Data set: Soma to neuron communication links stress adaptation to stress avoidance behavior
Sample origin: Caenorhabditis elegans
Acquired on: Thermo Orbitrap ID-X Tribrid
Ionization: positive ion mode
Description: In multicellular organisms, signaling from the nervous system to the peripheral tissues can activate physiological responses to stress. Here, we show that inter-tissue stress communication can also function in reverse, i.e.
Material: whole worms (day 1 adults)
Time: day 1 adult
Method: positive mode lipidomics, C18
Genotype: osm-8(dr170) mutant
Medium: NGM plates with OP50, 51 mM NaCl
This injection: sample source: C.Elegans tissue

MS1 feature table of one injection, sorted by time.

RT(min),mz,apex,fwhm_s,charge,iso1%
17.36,740.6762,7.4e5,6,1,50
17.36,770.6060,1.8e5,6,-,-
17.36,770.7225,1.2e5,9,-,-
17.38,796.6651,6.9e5,8,1,55
17.38,859.7342,5.5e5,8,1,59
17.38,460.2693,1.2e5,565,-,-
17.38,444.2590,9.8e4,244,-,-
17.41,766.5715,2.2e5,8,1,51
17.41,626.5719,2.1e5,8,-,-
17.41,742.5984,1.7e5,6,-,-
17.43,539.5397,4.0e5,6,-,-
17.46,853.6763,1.5e5,9,1,52
17.48,759.6370,2.7e5,8,1,48
17.48,822.5980,1.4e5,6,-,-
17.51,846.7023,8.4e5,6,1,46
17.51,638.5718,4.8e5,9,1,41
17.51,643.5270,2.4e5,9,-,-
17.51,868.6837,1.7e5,6,-,-
17.53,772.6210,3.5e5,9,1,46
17.53,669.5662,2.6e5,14,1,43
17.56,686.5927,6.4e5,9,1,48
17.56,691.5480,2.8e5,8,-,-
17.56,714.6242,2.6e5,9,1,55
17.56,772.5860,1.3e5,6,-,-
17.56,885.7027,1.0e5,6,-,-
17.58,768.5874,7.7e5,8,-,-
17.58,638.6081,6.6e5,8,-,-
17.58,666.5667,2.5e5,11,1,45
17.58,694.5980,1.3e5,9,-,-
17.61,830.6632,4.1e5,11,1,53
17.61,832.2403,3.7e5,6,-,-
17.61,664.5875,1.2e5,6,-,-
17.63,841.6870,4.8e5,6,-,-
17.63,870.7389,4.0e5,5,-,-
17.63,596.5976,2.1e5,6,-,-
17.66,670.6343,7.5e5,6,-,-
17.69,728.6397,7.0e5,6,1,46
17.69,756.6709,6.4e5,6,1,51
17.69,626.6080,2.1e5,8,-,-
17.69,733.5943,2.1e5,6,-,-
